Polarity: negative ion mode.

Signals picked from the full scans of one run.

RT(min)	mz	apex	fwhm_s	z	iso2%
0.83	259.012	2.9e2	3	-	-
0.83	333.049	1.9e2	4	-	-
0.83	128.030	1.8e2	3	-	-
0.87	565.027	6.3e2	6	1	-
0.90	261.064	1.9e2	5	-	-
0.90	360.706	1.6e2	5	-	-
0.90	535.019	6.4e1	6	-	-
0.92	195.043	7.5e2	4	-	-
0.92	769.149	6.2e2	3	-	-
0.92	329.964	1.5e2	7	-	-
0.94	536.143	1.8e4	4	1	6
0.94	552.142	2.8e2	3	-	-
0.94	468.976	1.6e2	5	-	-
0.94	592.069	1.1e2	6	-	-
0.94	465.975	1.1e2	6	-	-
0.94	466.974	1.0e2	7	-	-
0.94	911.023	8.3e1	5	-	-
0.94	323.020	6.2e1	7	-	-
0.95	404.091	6.6e2	6	-	-
0.95	439.067	6.3e2	5	-	-
0.95	342.102	5.5e2	4	-	-
0.95	377.073	5.3e2	6	-	-
0.95	210.037	2.2e2	3	-	-
0.95	672.064	1.1e2	4	-	-
0.95	482.981	1.1e2	7	-	-
0.95	566.949	7.6e1	6	-	-
0.95	738.028	4.7e1	5	-	-
0.95	610.855	4.6e1	13	-	-
0.97	480.983	1.3e2	10	-	-
0.97	133.009	1.1e2	4	-	-
0.99	341.096	8.6e2	9	-	-
0.99	197.899	1.7e2	7	-	-
0.99	243.890	1.7e2	7	-	-
0.99	245.885	7.8e1	13	-	-
0.99	199.895	7.7e1	12	-	-
0.99	611.854	4.8e1	8	-	-
0.99	612.863	3.4e1	12	-	-
0.99	180.851	3.2e1	12	-	-
0.99	114.999	3.2e1	10	-	-
1.02	216.893	3.6e1	12	-	-
1.04	242.854	3.4e1	15	-	-
1.05	563.902	4.3e1	7	-	-
1.07	164.887	8.2e1	13	-	-
1.07	246.849	3.2e1	30	-	-
1.09	440.021	4.1e1	10	-	-
1.12	491.937	3.3e1	13	-	-
1.17	302.777	5.8e1	26	-	-
1.17	248.929	5.0e1	18	-	-
1.19	303.775	4.4e1	13	-	-
1.19	300.778	3.8e1	12	-	-
1.24	240.857	3.9e1	20	-	-
1.26	210.036	8.3e1	3	-	-
1.26	106.976	5.4e1	4	-	-
1.28	422.009	7.8e2	3	-	-
1.28	424.010	1.8e2	6	-	-
1.28	246.930	5.3e1	57	-	-
1.31	301.775	3.5e1	22	-	-
1.33	390.040	2.9e2	4	-	-
1.34	308.772	5.3e1	20	-	-
1.34	167.014	4.0e1	5	-	-
1.38	305.776	6.5e1	47	-	-
1.38	250.932	5.1e1	52	-	-
1.41	306.773	7.5e1	32	-	-
1.41	363.977	5.3e1	8	-	-
1.41	488.859	4.7e1	7	-	-
1.41	310.771	3.9e1	30	-	-
1.43	354.981	7.7e1	5	-	-
1.43	487.861	6.9e1	6	-	-
1.43	358.976	6.7e1	5	-	-
1.43	486.860	4.9e1	7	-	-
1.43	419.897	4.8e1	8	-	-
1.45	306.064	6.7e2	6	-	-
1.45	669.055	4.0e2	4	-	-
1.45	272.078	2.5e2	6	-	-
1.45	433.942	2.5e2	5	-	-
1.45	431.939	1.6e2	5	-	-
1.45	430.940	1.4e2	5	-	-
1.45	427.941	1.3e2	6	-	-
1.45	432.943	1.1e2	4	-	-
1.45	254.069	1.1e2	5	-	-
1.45	232.946	9.3e1	5	-	-
1.45	541.038	8.0e1	3	-	-
1.45	429.941	7.8e1	6	-	-
1.45	143.039	7.5e1	4	-	-
1.45	489.860	7.2e1	7	1	-
1.45	725.980	4.7e1	4	-	-
1.45	288.053	4.7e1	4	-	-
1.45	160.000	4.2e1	4	-	-
1.46	800.012	5.1e1	7	-	-
1.48	437.361	1.0e2	4	-	-
1.48	640.856	3.3e1	4	-	-
1.50	437.036	1.5e3	5	-	-
1.50	438.027	1.5e3	6	1	-
1.50	372.030	3.4e2	4	-	-
1.50	491.945	2.8e2	5	-	-
1.50	563.905	2.1e2	5	-	-
1.50	561.903	1.7e2	7	-	-
1.50	493.943	1.6e2	3	-	-
1.50	562.905	1.1e2	4	-	-
1.50	530.947	1.0e2	5	-	-
1.50	641.858	8.2e1	5	-	-
1.50	359.923	4.4e1	4	-	-
1.50	642.853	3.3e1	5	-	-
1.51	307.771	4.3e1	11	-	-
1.53	137.003	3.1e1	40	-	-
1.56	146.896	3.9e1	18	-	-
1.58	128.030	1.3e2	7	-	-
1.58	146.893	4.5e1	31	-	-
1.58	242.856	3.1e1	7	-	-
1.60	240.854	3.9e1	17	-	-
1.60	273.916	3.5e1	7	-	-
1.65	300.780	3.9e1	13	-	-
1.67	308.770	5.5e1	12	-	-
1.68	302.777	7.4e1	22	-	-
1.68	308.776	6.0e1	18	-	-
1.70	304.773	7.4e1	27	-	-
1.70	310.771	4.3e1	7	-	-
1.70	299.775	4.1e1	33	-	-
1.72	307.775	4.7e1	89	-	-
1.73	302.773	7.3e1	28	-	-
1.77	310.776	3.8e1	20	-	-
1.79	436.025	1.4e2	5	-	-
1.79	250.935	3.7e1	11	-	-
1.80	436.029	1.5e2	6	-	-
1.82	475.845	4.8e1	5	-	-
1.84	240.859	4.1e1	31	-	-
1.85	611.122	2.7e2	5	-	-
1.85	612.134	6.8e1	6	-	-
1.96	304.777	6.7e1	8	-	-
1.96	248.929	5.4e1	59	-	-
1.97	450.039	1.5e3	5	1	22
1.99	300.783	3.5e1	7	-	-
2.02	685.156	4.2e1	5	-	-
2.02	568.062	4.2e1	4	-	-
2.06	300.775	4.1e1	13	-	-
2.11	305.768	4.6e1	10	-	-
2.13	144.889	3.4e1	40	-	-
2.14	302.780	6.0e1	11	-	-
2.16	310.772	3.4e1	11	-	-
2.21	250.934	4.1e1	19	-	-
2.28	242.853	3.7e1	4	-	-
2.33	302.774	5.7e1	22	-	-
2.35	137.002	3.1e1	42	-	-
2.40	303.776	4.6e1	30	-	-
2.41	246.929	3.9e1	29	-	-
2.43	305.770	5.3e1	12	-	-
2.45	360.718	3.6e1	16	-	-
2.53	477.012	3.2e1	9	-	-
2.58	308.773	5.6e1	49	-	-
2.58	310.769	3.3e1	12	-	-
2.67	304.775	7.5e1	138	-	-
2.67	250.932	5.0e1	62	-	-
2.69	270.854	3.4e1	9	-	-
2.75	300.775	4.0e1	10	-	-
2.77	495.058	1.9e2	4	-	-
2.84	246.926	3.4e1	15	-	-
2.86	301.774	4.3e1	46	-	-
2.89	307.777	4.2e1	11	-	-
2.94	306.773	7.2e1	112	-	-
2.94	305.775	6.4e1	36	-	-
2.98	363.709	3.8e1	26	-	-
2.99	301.779	3.6e1	11	-	-
3.01	144.891	3.6e1	30	-	-
3.01	137.004	3.4e1	43	-	-
3.03	248.928	4.2e1	10	-	-
3.03	298.784	3.1e1	21	-	-
3.04	246.930	3.3e1	9	-	-
3.08	421.040	1.5e3	4	-	-
3.08	422.033	1.5e3	3	-	-
3.08	436.027	3.9e2	4	1	-
3.08	518.949	5.5e1	3	-	-
3.15	303.775	4.7e1	15	-	-
3.15	146.895	3.7e1	12	-	-
3.16	246.925	3.3e1	28	-	-
3.18	784.123	3.4e1	9	-	-
3.23	362.709	3.7e1	9	-	-
3.25	300.782	4.2e1	5	-	-
3.25	246.930	3.7e1	14	-	-
3.28	299.780	3.1e1	18	-	-
3.30	248.933	3.6e1	13	-	-
3.32	146.892	4.6e1	108	-	-
3.32	140.894	3.2e1	59	-	-
3.33	307.775	5.9e1	24	-	-
3.33	310.772	3.5e1	15	-	-
3.35	492.083	2.7e3	6	1	24
3.37	448.044	1.5e3	4	-	-
3.37	449.039	1.1e3	4	-	-
3.37	502.959	2.7e2	4	-	-
3.37	479.030	1.3e2	4	-	-
3.37	240.858	3.9e1	13	-	-
3.40	385.100	1.2e2	4	-	-
3.43	305.775	5.5e1	38	-	-
3.43	301.777	4.0e1	34	-	-
3.47	365.708	3.2e1	7	-	-
3.49	362.706	3.4e1	7	-	-
3.50	455.085	4.0e1	5	-	-
3.52	755.178	5.1e2	4	-	-
3.54	300.780	3.3e1	10	-	-
3.57	246.929	3.9e1	8	-	-
3.62	308.768	5.8e1	6	-	-
